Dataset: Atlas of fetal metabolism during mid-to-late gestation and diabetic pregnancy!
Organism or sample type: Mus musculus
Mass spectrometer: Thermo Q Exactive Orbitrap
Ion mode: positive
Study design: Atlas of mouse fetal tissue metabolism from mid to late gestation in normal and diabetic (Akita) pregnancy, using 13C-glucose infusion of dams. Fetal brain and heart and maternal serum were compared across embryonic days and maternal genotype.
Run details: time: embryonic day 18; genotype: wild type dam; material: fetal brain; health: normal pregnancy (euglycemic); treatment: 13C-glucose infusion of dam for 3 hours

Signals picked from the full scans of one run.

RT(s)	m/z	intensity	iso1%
368	369.2108	6.2e4	-
368	437.1305	3.2e4	-
372	160.1096	1.2e5	-
372	116.0355	1.2e5	-
372	364.1154	5.5e4	-
372	124.0965	3.2e4	-
375	162.0985	1.7e5	-
375	162.1233	1.5e5	-
375	213.0625	1.3e5	-
375	162.0543	8.7e4	-
375	160.1384	7.3e4	-
375	247.1276	6.2e4	-
375	270.1183	5.3e4	-
375	162.1566	4.8e4	-
375	274.1858	3.8e4	-
375	188.1275	3.3e4	-
378	175.0571	6.2e4	-
378	362.1190	4.7e4	-
378	276.1429	2.9e4	-
378	234.9967	2.6e4	-
381	162.1006	1.5e5	-
381	160.1254	1.4e5	-
381	160.1396	1.0e5	-
381	123.0400	7.2e4	-
381	224.1118	6.7e4	-
381	145.0966	5.5e4	-
381	279.1173	5.2e4	-
381	162.1495	4.6e4	-
381	160.0793	4.6e4	-
381	428.1297	4.5e4	-
381	150.0753	3.8e4	-
381	176.1040	3.8e4	-
381	147.1137	3.0e4	-
381	152.1274	2.6e4	-
381	173.0802	2.4e4	-
381	230.1142	2.4e4	-
384	269.0383	1.8e5	-
384	596.2135	8.1e4	-
384	144.1012	7.4e4	-
384	291.0199	6.3e4	-
384	398.1284	5.8e4	-
384	228.1067	5.4e4	-
384	175.1324	5.3e4	-
384	139.0172	5.1e4	-
384	213.0150	5.0e4	-
384	102.0913	4.7e4	-
384	230.0414	4.1e4	-
384	112.0755	4.0e4	-
384	146.0995	3.9e4	-
384	419.1359	3.8e4	-
384	386.1936	3.4e4	-
384	175.0811	2.8e4	-
387	162.1256	1.3e5	-
387	262.1275	6.1e4	-
387	480.1249	4.2e4	-
387	160.0601	4.1e4	-
387	275.1336	3.9e4	-
387	236.1488	3.3e4	-
387	380.1894	3.2e4	-
387	334.1379	3.1e4	-
387	215.1380	2.9e4	-
387	205.0962	2.4e4	-
387	207.0651	2.1e4	-
387	238.0908	1.9e4	-
387	365.2050	1.9e4	-
391	180.0859	1.5e5	-
391	256.1642	9.8e4	-
391	183.0426	9.0e4	-
391	198.0963	8.5e4	-
391	162.0819	6.9e4	-
391	168.0759	6.4e4	-
391	344.0877	6.1e4	-
391	342.2005	6.0e4	-
391	162.0759	6.0e4	-
391	254.0681	4.8e4	-
391	292.0340	4.3e4	-
391	127.0496	3.7e4	-
391	246.1325	3.4e4	-
391	212.0503	3.4e4	-
391	218.1013	2.6e4	-
391	220.0628	2.6e4	-
391	244.1168	2.6e4	-
391	169.1217	2.4e4	-
391	205.0246	2.1e4	-
394	225.0706	1.8e5	-
394	212.0631	1.5e5	-
394	213.0933	1.0e5	-
394	248.1115	9.7e4	-
394	330.1279	6.7e4	-
394	192.0647	6.2e4	-
394	164.0660	6.0e4	-
394	210.0601	5.5e4	-
394	208.0443	5.0e4	-
394	206.0619	4.9e4	-
394	190.0814	4.4e4	-
394	351.1562	4.1e4	-
394	158.0806	3.6e4	-
394	202.0704	3.5e4	-
394	170.1166	3.1e4	-
394	219.0255	3.0e4	-
394	129.0654	2.8e4	-
394	189.0295	2.8e4	-
394	270.1106	2.4e4	-
394	414.1379	2.4e4	-
394	180.1585	2.2e4	-
394	190.0339	2.1e4	-
394	214.0313	1.9e4	-
394	151.1110	1.7e4	-
394	255.0075	1.6e4	-
397	440.2036	1.4e5	22
397	240.1411	6.3e4	-
397	332.0734	5.7e4	-
397	360.1382	3.2e4	-
397	174.0390	3.1e4	-
397	305.1263	3.0e4	-
397	235.1164	2.9e4	-
397	162.1312	2.9e4	-
397	810.1279	2.7e4	-
397	236.1117	2.7e4	-
397	190.1179	2.6e4	-
397	371.0975	2.1e4	-
400	211.0875	1.8e5	-
400	204.0970	1.3e5	-
400	350.0998	7.9e4	-
400	200.1121	7.5e4	-
400	212.0722	7.0e4	-
400	208.0774	5.0e4	-
400	416.1543	4.4e4	-
400	252.1064	4.0e4	-
400	212.1199	3.7e4	-
400	207.1233	2.4e4	-
400	487.2103	2.3e4	-
400	184.0889	2.2e4	-
400	252.0466	2.0e4	-
400	133.0312	2.0e4	-
400	165.0750	1.9e4	-
400	198.1116	1.6e4	-
403	212.0593	2.0e5	-
403	212.0834	1.9e5	-
403	120.0598	1.9e5	-
403	212.1047	1.7e5	-
403	120.0297	1.6e5	-
403	164.0286	1.1e5	-
403	117.0657	1.0e5	-
403	384.1478	9.4e4	-
403	212.1313	8.8e4	-
403	120.0737	7.1e4	-
403	212.1143	6.5e4	-
403	146.1645	6.3e4	-
403	277.0879	5.5e4	-
403	543.1805	5.4e4	-
403	286.1052	5.2e4	-
403	219.0966	4.9e4	-
403	212.0774	4.8e4	-
403	372.0817	4.2e4	-
403	345.1671	3.3e4	-
403	429.1567	3.2e4	-
403	168.0682	3.1e4	-
403	349.0422	2.8e4	-
403	401.1746	2.7e4	-
403	309.0402	2.6e4	-
403	304.0985	2.5e4	-
403	413.1744	2.1e4	-
403	382.1197	1.7e4	-
403	224.1273	1.7e4	-
406	274.0907	1.9e5	15
406	205.1174	1.8e5	-
406	314.0829	1.7e5	-
406	292.1012	1.4e5	-
406	120.0711	1.3e5	-
406	133.0602	1.3e5	-
406	301.1413	1.2e5	-
406	213.0839	1.1e5	-
406	198.0421	9.4e4	-
406	503.2059	9.4e4	-
406	176.1273	9.2e4	-
406	380.1494	7.6e4	-
406	411.1589	7.4e4	-
406	236.0719	7.2e4	27
406	120.0582	6.9e4	-
406	221.0413	6.5e4	-
406	232.0418	6.5e4	-
406	260.1704	6.1e4	-
406	346.1226	5.6e4	-
406	392.1192	5.5e4	-
406	189.1056	5.2e4	-
406	187.1069	4.7e4	-
406	155.0420	4.6e4	-
406	402.1883	4.5e4	-
406	396.1264	4.2e4	-
406	422.1038	4.0e4	-
406	313.1217	3.9e4	-
406	382.1983	3.7e4	-
406	327.1018	3.1e4	-
406	191.1094	2.8e4	-
406	354.0750	2.8e4	-
406	190.0490	2.5e4	-
406	200.1022	2.4e4	-
406	191.0722	2.4e4	-
406	228.2312	1.8e4	-
